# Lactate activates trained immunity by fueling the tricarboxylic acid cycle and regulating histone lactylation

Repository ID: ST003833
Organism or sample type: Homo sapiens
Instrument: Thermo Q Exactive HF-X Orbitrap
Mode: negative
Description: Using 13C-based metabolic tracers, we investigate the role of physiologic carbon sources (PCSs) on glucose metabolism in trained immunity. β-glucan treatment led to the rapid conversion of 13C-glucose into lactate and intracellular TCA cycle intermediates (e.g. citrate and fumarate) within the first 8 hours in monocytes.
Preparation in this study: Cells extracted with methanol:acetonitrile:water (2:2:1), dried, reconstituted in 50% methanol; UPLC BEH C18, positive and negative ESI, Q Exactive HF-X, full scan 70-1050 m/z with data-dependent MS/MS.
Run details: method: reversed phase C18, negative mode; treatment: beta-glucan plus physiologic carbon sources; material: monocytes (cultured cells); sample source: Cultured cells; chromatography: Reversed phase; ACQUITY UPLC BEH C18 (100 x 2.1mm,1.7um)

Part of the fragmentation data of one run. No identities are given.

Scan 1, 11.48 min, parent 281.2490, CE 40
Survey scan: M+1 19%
281.249 | 100
70.313 | 1

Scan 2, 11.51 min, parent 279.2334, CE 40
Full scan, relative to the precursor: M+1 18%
279.234 | 100
69.809 | 1

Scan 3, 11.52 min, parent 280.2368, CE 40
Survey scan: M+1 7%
280.237 | 100
112.911 | 2
99.980 | 1
69.049 | 1

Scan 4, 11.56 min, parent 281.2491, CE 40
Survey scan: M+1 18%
281.249 | 100
70.313 | 1

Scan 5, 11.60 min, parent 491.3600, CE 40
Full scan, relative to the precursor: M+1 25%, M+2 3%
491.361 | 100
271.840 | 13
176.086 | 14
131.998 | 14
130.014 | 11
124.008 | 42
79.958 | 13

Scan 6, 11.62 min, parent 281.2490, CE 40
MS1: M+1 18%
281.249 | 100

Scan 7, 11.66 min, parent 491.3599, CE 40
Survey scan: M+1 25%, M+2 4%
303.800 | 100
290.285 | 22
243.089 | 24
164.128 | 20
152.193 | 20
147.133 | 20
110.002 | 17
109.112 | 19
55.921 | 18

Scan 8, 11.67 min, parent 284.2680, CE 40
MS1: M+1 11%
284.268 | 100
277.789 | 2
85.967 | 2
67.938 | 2
61.971 | 2
53.005 | 2

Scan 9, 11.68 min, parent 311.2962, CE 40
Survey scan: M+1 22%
311.296 | 100
77.825 | 1

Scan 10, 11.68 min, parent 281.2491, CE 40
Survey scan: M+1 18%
281.249 | 100
70.313 | 1

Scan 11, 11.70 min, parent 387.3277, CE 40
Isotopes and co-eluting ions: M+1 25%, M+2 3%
387.328 | 100
303.791 | 1
297.829 | 1
221.106 | 1
187.242 | 1
151.137 | 2
146.838 | 1

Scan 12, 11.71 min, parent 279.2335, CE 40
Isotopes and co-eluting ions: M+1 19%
279.234 | 100
279.198 | 1

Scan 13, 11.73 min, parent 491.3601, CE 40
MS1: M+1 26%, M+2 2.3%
213.104 | 90
106.956 | 99
76.935 | 100
76.061 | 97

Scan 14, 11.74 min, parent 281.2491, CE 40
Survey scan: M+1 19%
281.249 | 100
70.313 | 1

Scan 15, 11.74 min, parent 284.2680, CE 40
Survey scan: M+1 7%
284.268 | 100
184.967 | 3
126.027 | 2
84.905 | 2
59.944 | 2

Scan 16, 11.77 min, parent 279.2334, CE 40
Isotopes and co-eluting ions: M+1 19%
279.234 | 100
69.809 | 1

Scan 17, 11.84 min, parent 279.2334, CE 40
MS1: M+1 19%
279.234 | 100
69.809 | 1

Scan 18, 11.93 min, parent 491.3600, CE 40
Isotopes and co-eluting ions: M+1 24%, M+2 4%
229.268 | 84
176.796 | 100
136.915 | 90
80.067 | 85

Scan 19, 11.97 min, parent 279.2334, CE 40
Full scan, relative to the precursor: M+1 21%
279.234 | 100
69.809 | 1

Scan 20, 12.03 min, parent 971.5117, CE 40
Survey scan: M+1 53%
971.515 | 15
743.470 | 7
415.226 | 6
279.234 | 27
171.007 | 42
152.996 | 22
96.970 | 8
78.959 | 100

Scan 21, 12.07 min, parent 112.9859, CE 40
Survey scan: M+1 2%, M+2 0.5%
68.996 | 100

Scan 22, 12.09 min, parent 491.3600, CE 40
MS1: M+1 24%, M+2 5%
483.106 | 22
463.186 | 22
422.240 | 19
392.448 | 23
303.800 | 100
293.276 | 20
206.885 | 23
183.955 | 20

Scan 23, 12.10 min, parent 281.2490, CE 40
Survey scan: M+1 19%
281.249 | 100
70.313 | 1

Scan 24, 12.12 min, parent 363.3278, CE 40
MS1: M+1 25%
363.328 | 100
303.801 | 1
152.844 | 1

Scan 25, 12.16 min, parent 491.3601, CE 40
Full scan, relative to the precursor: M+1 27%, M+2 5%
303.805 | 100
289.072 | 21
233.474 | 23
183.246 | 20
87.578 | 23
84.741 | 21
59.127 | 23
55.384 | 22
54.937 | 21

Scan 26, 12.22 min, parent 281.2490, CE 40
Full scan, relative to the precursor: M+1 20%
281.249 | 100
70.313 | 1

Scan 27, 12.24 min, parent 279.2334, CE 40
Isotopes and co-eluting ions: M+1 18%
279.234 | 100
69.809 | 1

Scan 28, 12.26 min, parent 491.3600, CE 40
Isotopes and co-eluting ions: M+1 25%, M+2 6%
326.129 | 37
303.810 | 100
303.790 | 55
175.175 | 33
140.974 | 33
137.134 | 33
89.016 | 39

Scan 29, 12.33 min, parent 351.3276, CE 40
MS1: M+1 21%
351.328 | 100
303.794 | 3
223.825 | 1
197.805 | 1
152.839 | 1
138.018 | 1

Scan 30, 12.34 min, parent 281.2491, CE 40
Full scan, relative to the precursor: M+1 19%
281.249 | 100

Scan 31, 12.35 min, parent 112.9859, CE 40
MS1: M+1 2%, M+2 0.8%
112.986 | 6
68.996 | 100

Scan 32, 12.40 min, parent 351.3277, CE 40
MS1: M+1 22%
351.328 | 100
303.808 | 1
303.791 | 1
87.832 | 1

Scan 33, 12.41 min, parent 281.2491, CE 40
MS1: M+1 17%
281.249 | 100
70.313 | 1

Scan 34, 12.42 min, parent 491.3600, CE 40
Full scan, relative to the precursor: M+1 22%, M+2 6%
489.734 | 35
356.904 | 38
303.795 | 100
229.034 | 37

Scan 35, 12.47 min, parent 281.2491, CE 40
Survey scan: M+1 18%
281.249 | 100
70.313 | 1

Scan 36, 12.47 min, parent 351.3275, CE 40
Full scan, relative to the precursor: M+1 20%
351.328 | 100
347.875 | 5
169.014 | 5
125.164 | 6
119.156 | 5
118.105 | 5
118.033 | 5

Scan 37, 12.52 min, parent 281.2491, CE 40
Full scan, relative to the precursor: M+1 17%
281.249 | 100
70.313 | 1

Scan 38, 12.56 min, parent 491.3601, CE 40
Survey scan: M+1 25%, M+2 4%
406.713 | 30
367.321 | 24
303.806 | 100
95.122 | 25
92.112 | 23
54.031 | 23

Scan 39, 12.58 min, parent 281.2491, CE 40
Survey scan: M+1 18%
281.249 | 100
161.175 | 1
132.940 | 1

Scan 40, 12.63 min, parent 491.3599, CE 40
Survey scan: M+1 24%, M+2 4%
328.973 | 100
327.499 | 99
176.997 | 88
113.086 | 87
110.191 | 94
101.801 | 96
99.761 | 85
82.471 | 96
75.247 | 81
70.118 | 97
62.178 | 100
